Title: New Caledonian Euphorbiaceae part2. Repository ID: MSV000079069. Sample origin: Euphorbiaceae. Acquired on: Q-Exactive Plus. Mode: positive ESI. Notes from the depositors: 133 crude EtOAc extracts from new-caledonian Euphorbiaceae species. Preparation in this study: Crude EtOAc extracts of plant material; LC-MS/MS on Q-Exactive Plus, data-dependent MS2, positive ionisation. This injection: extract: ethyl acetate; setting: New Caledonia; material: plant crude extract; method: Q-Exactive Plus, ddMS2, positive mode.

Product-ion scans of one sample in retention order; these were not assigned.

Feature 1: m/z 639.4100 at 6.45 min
data = [(639.411, 999), (553.302, 19)]

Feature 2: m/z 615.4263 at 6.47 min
data = [(277.143, 999), (597.414, 949), (413.268, 831), (579.404, 380), (233.153, 375), (317.211, 305), (329.211, 246), (598.418, 236), (347.222, 217), (431.278, 208), (331.227, 204), (165.091, 183), (315.195, 180), (193.086, 173), (395.258, 167), (375.216, 166), (414.272, 146), (373.200, 128)]

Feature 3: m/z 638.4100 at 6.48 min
data = [(638.410, 999), (64.687, 25)]

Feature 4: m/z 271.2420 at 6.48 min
data = [(271.242, 999), (201.164, 559), (95.086, 528), (215.179, 485), (109.101, 483), (81.070, 412), (175.148, 392), (121.101, 371), (131.086, 353), (161.132, 346), (119.086, 334), (145.101, 323), (147.117, 317), (159.117, 317), (105.070, 313), (149.132, 310), (107.086, 304), (173.132, 296)]

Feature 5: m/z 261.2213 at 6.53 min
data = [(93.070, 999), (121.101, 920), (107.086, 863), (135.117, 769), (81.070, 724), (261.221, 612), (95.086, 605), (149.132, 588), (79.055, 540), (243.211, 513), (67.055, 499), (163.148, 476), (109.101, 349), (133.101, 275), (161.132, 273), (147.117, 265), (145.101, 254), (119.086, 244)]

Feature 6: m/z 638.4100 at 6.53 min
data = [(638.410, 999), (95.086, 8), (135.117, 7), (123.118, 6), (81.070, 6)]

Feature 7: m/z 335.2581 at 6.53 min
data = [(81.070, 999), (95.086, 897), (67.055, 616), (109.101, 482), (93.070, 453), (135.117, 404), (121.101, 398), (107.086, 375), (57.034, 312), (149.133, 283), (79.055, 269), (335.258, 257), (261.221, 203), (69.071, 190), (123.117, 178), (119.086, 172), (147.117, 170), (161.132, 168)]

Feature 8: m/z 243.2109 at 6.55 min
data = [(243.211, 999), (161.132, 388), (173.132, 373), (147.117, 310), (145.101, 275), (121.101, 247), (187.148, 240), (159.117, 239), (133.101, 237), (131.086, 220), (81.070, 212), (95.086, 190), (109.102, 190), (119.086, 188), (135.117, 176), (67.055, 125), (105.070, 125), (107.086, 116)]

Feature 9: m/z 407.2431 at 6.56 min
data = [(319.227, 999), (320.230, 140), (95.086, 111), (165.055, 91), (81.070, 90), (69.071, 84), (337.237, 69), (109.101, 66), (291.231, 65), (83.086, 62), (189.055, 61), (137.060, 54), (301.215, 53), (153.055, 48), (55.055, 44), (121.101, 44), (97.102, 43), (166.998, 41)]

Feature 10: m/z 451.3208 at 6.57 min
data = [(451.321, 999), (433.310, 348), (205.159, 111), (434.313, 78), (187.148, 64), (299.200, 59), (423.326, 43), (119.086, 35), (121.101, 34), (133.101, 34), (165.127, 34), (233.153, 33), (147.117, 33), (64.058, 31), (109.102, 30), (177.164, 30), (107.086, 28), (95.086, 28)]

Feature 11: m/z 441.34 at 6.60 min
data = [(189.164, 999), (187.148, 860), (81.070, 571), (95.086, 555), (119.086, 551), (147.117, 486), (109.101, 445), (121.101, 430), (107.086, 423), (203.180, 393), (133.101, 378), (161.132, 371), (135.117, 360), (201.164, 317), (159.117, 282), (175.148, 250), (69.071, 242), (105.070, 223)]

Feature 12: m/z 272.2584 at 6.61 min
data = [(69.070, 999), (83.086, 901), (97.102, 578), (57.071, 533), (81.070, 510), (95.086, 497), (109.101, 392), (55.055, 377), (121.101, 311), (107.086, 310), (149.133, 291), (135.117, 280), (71.086, 275), (93.070, 256), (163.148, 236), (145.101, 225), (159.117, 225), (161.133, 220)]

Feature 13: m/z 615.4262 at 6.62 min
data = [(579.405, 999), (597.416, 662), (277.144, 611), (233.154, 421), (399.253, 256), (413.268, 233), (317.211, 215), (580.410, 214), (347.222, 201), (63.903, 196), (417.263, 193), (315.195, 183), (598.423, 180), (329.211, 145), (81.070, 139), (389.232, 137), (63.906, 131), (361.201, 125)]

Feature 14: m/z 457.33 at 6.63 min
data = [(219.174, 999), (95.086, 619), (121.102, 572), (191.180, 566), (219.139, 534), (135.117, 432), (109.102, 422), (159.117, 366), (177.128, 360), (107.086, 351), (133.101, 347), (123.117, 265), (81.071, 255), (109.065, 198), (119.086, 197), (149.133, 195), (93.070, 175), (69.071, 172)]

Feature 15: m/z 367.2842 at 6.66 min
data = [(81.070, 999), (95.086, 944), (67.055, 617), (109.102, 520), (69.070, 318), (123.117, 296), (107.086, 254), (93.070, 253), (121.101, 250), (69.034, 236), (83.086, 229), (137.132, 160), (119.086, 159), (135.117, 155), (55.055, 154), (79.055, 141), (133.101, 137), (97.102, 132)]

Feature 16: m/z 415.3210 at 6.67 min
data = [(95.086, 999), (191.143, 739), (121.101, 687), (109.101, 637), (159.117, 622), (135.117, 614), (173.132, 584), (147.117, 576), (107.086, 556), (81.070, 526), (149.132, 514), (133.101, 503), (177.128, 492), (119.086, 410), (163.148, 379), (93.070, 362), (205.158, 354), (161.133, 351)]

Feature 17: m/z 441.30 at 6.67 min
data = [(69.070, 999), (137.060, 856), (95.086, 754), (81.070, 506), (107.086, 487), (121.101, 481), (109.101, 471), (83.086, 395), (135.117, 362), (119.086, 339), (133.101, 329), (147.117, 280), (109.065, 261), (149.132, 254), (203.179, 243), (93.070, 239), (123.117, 230), (163.148, 208)]

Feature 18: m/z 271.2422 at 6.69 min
data = [(271.242, 999), (95.086, 510), (81.070, 487), (121.101, 383), (215.179, 359), (109.101, 352), (147.117, 350), (107.086, 340), (159.117, 333), (161.132, 325), (173.133, 301), (119.086, 286), (187.148, 260), (69.071, 247), (201.164, 246), (133.101, 227), (149.133, 225), (123.117, 209)]

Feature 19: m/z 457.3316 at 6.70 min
data = [(95.086, 999), (177.128, 801), (159.117, 681), (219.139, 680), (133.101, 665), (109.102, 600), (121.102, 510), (107.086, 476), (81.071, 443), (219.174, 437), (123.081, 401), (147.117, 368), (119.086, 360), (123.117, 354), (135.117, 332), (109.065, 310), (173.133, 285), (191.180, 259)]

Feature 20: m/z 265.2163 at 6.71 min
data = [(93.070, 999), (107.086, 747), (81.070, 709), (95.086, 565), (67.055, 553), (121.101, 551), (205.195, 459), (149.096, 366), (135.081, 338), (69.071, 331), (109.102, 282), (135.117, 257), (79.055, 228), (131.086, 199), (123.117, 129), (83.086, 124), (55.055, 119), (145.101, 112)]

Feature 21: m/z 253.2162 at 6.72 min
data = [(69.071, 999), (95.086, 949), (81.070, 765), (83.086, 699), (64.011, 652), (109.101, 649), (97.102, 643), (217.195, 498), (133.101, 468), (147.117, 439), (123.117, 413), (57.071, 402), (67.055, 399), (55.055, 399), (135.117, 358), (107.086, 353), (119.086, 320), (121.101, 286)]

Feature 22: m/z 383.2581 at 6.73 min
data = [(337.252, 999), (175.148, 588), (81.070, 515), (95.086, 407), (365.247, 387), (123.117, 354), (121.101, 342), (107.086, 312), (93.070, 294), (137.133, 276), (319.242, 274), (109.102, 267), (149.132, 255), (119.086, 250), (135.117, 244), (133.101, 219), (161.096, 217), (338.257, 208)]

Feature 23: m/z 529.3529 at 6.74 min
data = [(297.183, 999), (465.298, 274), (329.209, 234), (217.120, 234), (261.146, 200), (64.949, 162), (257.150, 127), (447.287, 119), (177.088, 97), (231.135, 96), (298.186, 95), (311.198, 94), (463.317, 85), (466.298, 84), (271.166, 82), (343.226, 51), (119.085, 50), (313.177, 49)]

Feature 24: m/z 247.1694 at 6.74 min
data = [(201.164, 999), (133.101, 192), (202.167, 121), (145.101, 109), (107.086, 86), (247.169, 81), (159.117, 78), (121.101, 78), (131.086, 70), (119.086, 69), (229.195, 68), (95.086, 64), (69.071, 62), (173.133, 60), (93.070, 60), (147.117, 57), (105.070, 52), (81.070, 47)]

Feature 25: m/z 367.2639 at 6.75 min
data = [(95.086, 999), (81.070, 928), (123.117, 798), (137.133, 556), (107.086, 529), (367.262, 519), (93.070, 432), (121.101, 381), (321.257, 357), (349.252, 307), (109.101, 285), (135.117, 282), (163.148, 279), (159.117, 242), (173.132, 241), (119.086, 225), (133.101, 217), (69.070, 216)]

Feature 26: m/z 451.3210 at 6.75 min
data = [(451.321, 999), (378.292, 213), (363.268, 77), (379.296, 51), (95.086, 41), (337.253, 40), (189.164, 36), (121.101, 36), (107.086, 32), (109.101, 31), (89.060, 27), (283.205, 26), (119.086, 25), (187.148, 24), (133.101, 24), (135.117, 23), (147.117, 23), (159.117, 22)]

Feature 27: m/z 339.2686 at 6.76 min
data = [(339.268, 999), (95.086, 551), (123.117, 393), (121.101, 287), (81.070, 275), (107.086, 263), (321.258, 202), (109.101, 180), (149.133, 176), (201.127, 170), (189.128, 164), (257.190, 152), (197.132, 148), (135.117, 148), (159.117, 146), (281.226, 144), (173.132, 140), (157.101, 134)]

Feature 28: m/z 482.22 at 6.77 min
data = [(259.099, 999), (245.083, 968), (297.115, 745), (270.091, 735), (205.053, 730), (311.131, 730), (169.016, 685), (89.060, 643), (257.083, 598), (273.115, 574), (243.067, 569), (271.098, 561), (299.130, 550), (247.099, 527), (195.032, 516), (397.203, 494), (255.068, 485), (219.066, 483)]

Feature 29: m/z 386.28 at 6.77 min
data = [(81.070, 999), (95.086, 606), (137.132, 526), (135.117, 451), (107.086, 391), (191.179, 290), (121.101, 285), (93.070, 274), (339.268, 228), (109.101, 225), (123.117, 193), (69.071, 178), (321.257, 161), (367.263, 146), (159.117, 143), (340.271, 127), (185.132, 120), (149.132, 118)]

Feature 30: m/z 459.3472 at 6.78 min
data = [(175.148, 999), (161.133, 463), (221.154, 299), (107.086, 272), (119.086, 240), (95.086, 221), (203.143, 203), (81.070, 181), (121.102, 166), (109.102, 131), (133.101, 113), (176.152, 100), (287.238, 83), (97.065, 80), (149.132, 79), (153.091, 78), (147.117, 77), (135.117, 66)]

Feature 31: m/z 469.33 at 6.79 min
data = [(229.159, 999), (233.154, 406), (215.143, 286), (451.321, 272), (175.112, 227), (247.169, 205), (99.045, 166), (133.101, 157), (469.332, 143), (121.101, 138), (230.162, 136), (109.101, 135), (119.086, 132), (231.174, 130), (217.159, 127), (95.086, 126), (89.060, 116), (107.086, 114)]

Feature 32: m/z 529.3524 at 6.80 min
data = [(229.120, 999), (329.208, 244), (217.120, 164), (465.297, 132), (177.088, 125), (159.078, 122), (397.235, 120), (261.146, 115), (395.255, 104), (297.182, 103), (230.123, 99), (311.197, 53), (191.104, 49), (95.086, 46), (231.134, 44), (327.193, 44), (257.152, 41), (379.225, 38)]

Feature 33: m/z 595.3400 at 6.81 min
data = [(529.283, 999), (511.272, 860), (531.299, 439), (495.241, 330), (496.247, 228), (530.286, 225), (480.217, 218), (512.276, 179), (532.302, 95), (513.289, 67), (494.233, 67), (497.254, 48), (513.252, 48), (481.221, 35), (571.326, 34), (465.267, 25), (303.090, 23), (88.076, 20)]

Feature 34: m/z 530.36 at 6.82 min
data = [(229.120, 999), (411.308, 610), (465.298, 280), (261.146, 241), (230.124, 216), (451.301, 175), (142.939, 151), (329.210, 129), (177.089, 97), (327.194, 96), (80.024, 94), (447.288, 92), (466.302, 87), (397.270, 79), (311.198, 77), (262.150, 72), (345.205, 47), (107.086, 46)]

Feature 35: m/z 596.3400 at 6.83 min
data = [(529.283, 999), (511.272, 819), (531.289, 712), (530.287, 552), (512.275, 433), (496.247, 423), (513.269, 400), (495.241, 373), (532.302, 258), (480.216, 226), (533.295, 193), (497.244, 186), (482.213, 126), (481.220, 100), (498.247, 86), (494.233, 65), (515.280, 45), (514.285, 44)]

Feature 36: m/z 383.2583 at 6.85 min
data = [(95.086, 999), (81.070, 968), (107.086, 918), (123.117, 858), (83.050, 793), (121.101, 736), (109.101, 689), (135.117, 567), (93.070, 526), (337.252, 523), (69.071, 508), (119.086, 500), (147.117, 498), (105.070, 496), (55.055, 488), (163.148, 439), (149.132, 431), (159.117, 388)]

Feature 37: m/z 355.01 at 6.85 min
data = [(355.013, 999), (339.990, 390), (340.993, 40), (266.997, 11), (322.987, 9), (311.995, 8), (95.085, 7), (320.044, 6), (308.899, 6), (81.070, 6), (69.034, 5)]

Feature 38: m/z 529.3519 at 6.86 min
data = [(229.120, 999), (64.090, 560), (261.146, 295), (191.105, 146), (177.089, 144), (175.110, 126), (203.105, 78), (497.325, 73), (243.136, 67), (297.183, 66), (327.194, 58), (93.031, 57), (397.232, 52), (379.223, 51), (329.209, 50), (81.070, 48), (479.318, 46), (245.118, 43)]

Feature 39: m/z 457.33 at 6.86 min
data = [(411.326, 999), (95.086, 378), (393.315, 375), (109.102, 306), (121.101, 300), (133.101, 238), (412.330, 225), (421.309, 220), (123.117, 205), (107.086, 202), (81.070, 175), (135.117, 175), (137.133, 173), (69.071, 167), (119.086, 160), (439.318, 159), (161.132, 149), (147.117, 143)]

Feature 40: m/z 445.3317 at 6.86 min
data = [(121.101, 999), (85.065, 579), (95.086, 515), (107.086, 470), (147.117, 467), (173.132, 449), (109.102, 444), (133.101, 432), (135.117, 416), (123.117, 401), (175.148, 378), (149.133, 377), (187.148, 374), (119.086, 363), (145.101, 340), (64.091, 339), (81.070, 336), (159.117, 325)]

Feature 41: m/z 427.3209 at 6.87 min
data = [(95.086, 999), (109.102, 807), (121.101, 805), (85.065, 725), (147.117, 718), (81.070, 652), (133.101, 647), (107.086, 646), (135.117, 643), (173.132, 530), (149.133, 492), (83.086, 473), (125.096, 472), (69.071, 471), (175.148, 458), (123.117, 440), (161.133, 439), (187.148, 421)]

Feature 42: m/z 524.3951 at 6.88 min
data = [(81.070, 999), (93.070, 969), (95.086, 658), (105.070, 638), (107.086, 620), (109.102, 603), (67.055, 602), (91.055, 578), (69.071, 488), (79.055, 385), (119.086, 378), (121.101, 337), (133.101, 302), (55.055, 285), (131.086, 259), (147.117, 254), (135.117, 234), (519.299, 214)]

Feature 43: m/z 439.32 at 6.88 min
data = [(203.179, 999), (217.195, 629), (95.086, 595), (121.101, 518), (133.101, 456), (107.086, 422), (109.101, 412), (147.117, 347), (119.086, 299), (135.117, 293), (81.070, 290), (69.070, 261), (161.132, 248), (123.117, 238), (191.180, 230), (175.148, 199), (411.325, 187), (99.044, 162)]

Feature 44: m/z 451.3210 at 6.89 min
data = [(233.154, 999), (215.143, 614), (229.159, 581), (175.112, 424), (203.143, 405), (189.164, 267), (433.310, 263), (139.076, 243), (205.159, 223), (451.322, 219), (125.060, 195), (187.148, 154), (133.102, 140), (109.102, 133), (234.158, 131), (121.101, 125), (247.170, 125), (119.086, 116)]

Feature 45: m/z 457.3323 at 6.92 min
data = [(217.159, 999), (161.132, 493), (107.086, 356), (95.086, 294), (109.101, 293), (121.101, 266), (119.086, 218), (133.101, 202), (189.164, 191), (123.117, 165), (219.174, 151), (135.117, 148), (149.133, 145), (153.091, 134), (147.117, 127), (81.070, 126), (411.326, 117), (175.148, 113)]

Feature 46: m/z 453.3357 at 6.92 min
data = [(189.164, 999), (453.336, 689), (175.148, 642), (119.086, 577), (95.086, 386), (135.117, 375), (191.179, 315), (121.101, 310), (107.086, 268), (133.101, 265), (109.101, 255), (93.070, 220), (147.117, 216), (203.179, 203), (161.133, 188), (81.070, 167), (203.143, 149), (201.164, 144)]

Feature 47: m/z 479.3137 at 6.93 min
data = [(479.308, 999), (64.092, 183), (64.088, 62), (371.219, 57), (69.071, 16), (307.028, 15), (312.201, 15), (124.942, 14), (372.337, 14), (288.197, 14), (196.115, 14), (471.424, 14), (109.102, 13)]

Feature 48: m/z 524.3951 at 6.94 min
data = [(81.070, 999), (93.070, 852), (107.086, 837), (95.086, 797), (69.071, 682), (109.101, 643), (105.070, 541), (119.086, 458), (67.055, 458), (79.055, 423), (121.101, 407), (55.055, 360), (135.117, 329), (133.101, 308), (147.117, 305), (145.101, 295), (159.117, 274), (91.055, 253)]

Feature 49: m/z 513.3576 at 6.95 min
data = [(175.148, 999), (189.164, 338), (195.138, 329), (135.117, 316), (191.179, 313), (119.086, 263), (109.102, 205), (95.086, 202), (107.086, 195), (203.143, 182), (121.101, 182), (161.133, 148), (203.179, 141), (133.102, 129), (177.164, 127), (221.153, 122), (93.070, 102), (147.117, 99)]

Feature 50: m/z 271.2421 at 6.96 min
data = [(271.242, 999), (95.086, 677), (81.070, 632), (109.101, 495), (107.086, 452), (121.101, 449), (161.133, 414), (147.117, 390), (215.179, 388), (119.086, 366), (201.164, 329), (149.133, 319), (163.148, 317), (135.117, 310), (105.070, 300), (175.148, 288), (123.117, 275), (159.117, 271)]

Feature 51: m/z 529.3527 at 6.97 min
data = [(297.183, 999), (229.120, 425), (161.058, 315), (261.145, 243), (243.136, 145), (177.089, 141), (397.233, 139), (257.151, 64), (379.264, 62), (365.246, 53), (106.039, 53), (217.119, 52), (149.058, 51), (95.086, 49), (191.105, 49), (109.026, 43), (81.070, 43), (371.215, 42)]

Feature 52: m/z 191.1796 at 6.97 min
data = [(191.180, 999), (121.101, 726), (95.086, 703), (135.117, 653), (107.086, 378), (109.102, 355), (69.071, 240), (93.070, 202), (149.133, 171), (83.086, 141), (81.070, 116), (97.102, 99), (64.097, 66), (55.055, 65), (123.117, 57), (122.105, 47), (136.120, 45), (67.055, 37)]

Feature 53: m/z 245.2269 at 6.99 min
data = [(245.227, 999), (161.133, 940), (133.102, 784), (121.102, 771), (95.086, 669), (81.071, 599), (147.117, 585), (175.149, 525), (93.071, 453), (119.086, 441), (107.086, 432), (163.148, 429), (67.055, 411), (91.055, 336), (135.117, 320), (149.133, 311), (109.102, 310), (105.070, 266)]

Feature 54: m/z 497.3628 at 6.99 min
data = [(229.196, 999), (119.086, 361), (465.338, 329), (95.086, 320), (121.102, 306), (497.360, 303), (135.117, 302), (109.102, 295), (255.212, 259), (173.133, 250), (133.102, 231), (187.149, 227), (107.086, 219), (159.117, 201), (215.180, 165), (147.117, 164), (81.071, 157), (397.271, 155)]

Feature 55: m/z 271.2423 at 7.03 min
data = [(271.242, 999), (109.102, 631), (95.086, 602), (107.086, 517), (81.070, 489), (105.070, 469), (161.133, 456), (119.086, 432), (121.102, 412), (149.133, 401), (215.180, 399), (175.148, 382), (147.117, 340), (69.071, 338), (163.148, 328), (123.117, 325), (201.164, 324), (135.117, 315)]

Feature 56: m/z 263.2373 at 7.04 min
data = [(81.070, 999), (95.086, 884), (67.055, 619), (109.102, 581), (123.117, 248), (121.101, 240), (93.070, 216), (69.071, 213), (107.086, 210), (245.226, 206), (133.101, 193), (83.086, 189), (161.133, 174), (119.086, 170), (147.117, 168), (263.237, 166), (79.055, 128), (149.133, 127)]

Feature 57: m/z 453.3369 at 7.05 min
data = [(205.159, 999), (229.159, 865), (233.154, 629), (163.112, 364), (435.327, 359), (215.143, 349), (247.169, 256), (175.112, 225), (95.086, 175), (453.343, 168), (187.148, 157), (109.101, 133), (121.101, 121), (189.163, 118), (119.086, 111), (206.162, 110), (230.162, 109), (133.101, 108)]

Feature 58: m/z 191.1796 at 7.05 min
data = [(191.180, 999), (121.101, 916), (95.086, 900), (135.117, 798), (107.086, 499), (109.102, 474), (69.071, 309), (93.070, 264), (83.086, 215), (149.133, 188), (81.070, 184), (97.102, 171), (55.055, 110), (123.117, 92), (133.101, 69), (79.055, 68), (136.120, 62), (96.089, 58)]

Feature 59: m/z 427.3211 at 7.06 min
data = [(81.070, 999), (121.101, 820), (107.086, 488), (95.086, 454), (161.133, 417), (133.101, 391), (93.070, 373), (175.148, 371), (163.148, 360), (109.102, 329), (135.117, 318), (149.133, 300), (159.117, 284), (147.117, 263), (201.164, 253), (207.138, 252), (315.232, 213), (189.164, 200)]

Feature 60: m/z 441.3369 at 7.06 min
data = [(81.070, 999), (95.086, 942), (121.101, 829), (107.086, 787), (133.101, 629), (109.102, 628), (63.988, 542), (161.133, 475), (159.117, 457), (135.117, 452), (219.174, 448), (147.117, 437), (201.164, 434), (175.148, 421), (119.086, 390), (173.132, 345), (93.070, 337), (149.132, 329)]

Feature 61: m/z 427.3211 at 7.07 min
data = [(81.070, 999), (121.101, 830), (107.086, 434), (161.132, 419), (133.101, 413), (95.086, 398), (175.148, 370), (93.070, 341), (163.148, 336), (135.117, 290), (109.101, 287), (159.117, 264), (149.132, 253), (147.117, 227), (207.138, 221), (201.164, 208), (119.086, 189), (315.231, 183)]

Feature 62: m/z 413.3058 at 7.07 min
data = [(395.294, 999), (257.153, 952), (95.086, 587), (163.112, 314), (413.306, 310), (81.070, 305), (69.070, 295), (121.101, 286), (109.102, 279), (377.283, 276), (367.299, 267), (137.132, 256), (107.086, 255), (123.117, 254), (239.143, 241), (396.299, 207), (145.101, 202), (135.117, 193)]

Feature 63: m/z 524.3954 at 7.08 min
data = [(81.070, 999), (93.070, 793), (107.086, 689), (95.086, 633), (69.071, 620), (67.055, 548), (105.070, 527), (109.102, 437), (79.055, 436), (91.055, 371), (119.086, 354), (133.101, 285), (55.055, 277), (145.101, 265), (121.101, 240), (83.086, 233), (159.117, 231), (135.117, 222)]

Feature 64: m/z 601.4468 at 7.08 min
data = [(583.436, 999), (361.237, 371), (584.440, 264), (565.425, 130), (333.242, 129), (413.305, 109), (431.316, 99), (347.222, 64), (401.308, 61), (377.269, 58), (249.148, 54), (399.289, 53), (415.276, 52), (417.300, 48), (319.227, 46), (263.164, 45), (362.241, 44), (566.430, 35)]

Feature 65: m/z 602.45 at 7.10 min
data = [(583.436, 999), (584.439, 803), (361.237, 266), (249.148, 217), (333.242, 191), (413.305, 148), (565.424, 121), (585.442, 111), (319.227, 110), (347.221, 106), (566.429, 101), (362.240, 95), (431.315, 86), (377.268, 79), (415.281, 73), (414.308, 67), (334.246, 65), (303.231, 62)]

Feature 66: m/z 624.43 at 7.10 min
data = [(623.428, 999), (624.431, 739)]

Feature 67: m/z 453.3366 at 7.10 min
data = [(95.086, 999), (121.101, 849), (133.101, 742), (109.102, 701), (107.086, 664), (81.070, 619), (119.086, 495), (159.117, 465), (135.117, 454), (123.117, 445), (187.148, 433), (147.117, 393), (175.148, 389), (161.133, 370), (69.071, 348), (173.132, 328), (435.325, 323), (93.071, 303)]

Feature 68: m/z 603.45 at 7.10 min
data = [(584.440, 999), (585.443, 425), (362.241, 131), (566.429, 128), (249.149, 113), (334.246, 108), (414.309, 94), (361.237, 90), (250.152, 80), (333.243, 76), (567.435, 65), (320.230, 59), (432.319, 54), (319.227, 53), (348.225, 52), (416.286, 50), (586.445, 42), (363.247, 41)]

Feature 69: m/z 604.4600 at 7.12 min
data = [(585.443, 999), (586.446, 359), (567.434, 133), (363.245, 101), (362.241, 91), (334.246, 85), (250.152, 80), (249.149, 76), (335.249, 68), (415.314, 67), (361.236, 66), (568.440, 57), (333.242, 53), (320.230, 51), (414.309, 47), (251.155, 46), (321.234, 44), (417.290, 40)]

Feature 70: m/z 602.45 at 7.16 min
data = [(583.437, 999), (584.440, 768), (263.164, 696), (333.243, 228), (264.168, 174), (303.232, 151), (413.305, 134), (565.426, 133), (585.443, 119), (317.248, 114), (319.227, 102), (301.216, 98), (566.430, 91), (315.231, 90), (334.246, 75), (361.238, 74), (279.195, 63), (431.316, 56)]

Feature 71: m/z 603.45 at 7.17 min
data = [(584.440, 999), (585.443, 395), (263.165, 343), (264.168, 294), (566.429, 132), (334.246, 106), (414.309, 91), (304.236, 89), (333.243, 87), (567.436, 75), (303.232, 69), (316.237, 56), (318.252, 55), (302.220, 53), (320.230, 53), (317.248, 47), (432.320, 45), (586.445, 44)]

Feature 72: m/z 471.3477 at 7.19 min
data = [(453.337, 999), (383.332, 750), (425.342, 338), (454.340, 258), (435.326, 175), (384.334, 164), (95.086, 137), (367.299, 131), (366.291, 98), (109.102, 91), (123.117, 84), (121.101, 81), (407.332, 78), (339.268, 73), (135.117, 72), (426.346, 68), (137.132, 65), (259.206, 63)]

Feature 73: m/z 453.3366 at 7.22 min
data = [(189.164, 999), (95.086, 602), (133.101, 460), (107.086, 429), (121.102, 425), (119.086, 411), (109.102, 406), (201.164, 373), (81.070, 368), (177.164, 357), (187.148, 339), (175.148, 321), (147.117, 311), (159.117, 281), (161.133, 281), (135.117, 276), (105.070, 262), (145.101, 246)]

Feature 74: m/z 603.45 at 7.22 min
data = [(584.440, 999), (585.443, 422), (400.293, 224), (263.164, 209), (362.241, 189), (264.168, 178), (566.430, 172), (334.246, 148), (361.237, 118), (333.242, 116), (348.226, 104), (399.289, 101), (414.309, 88), (567.434, 78), (347.221, 73), (320.230, 72), (418.304, 70), (304.235, 58)]
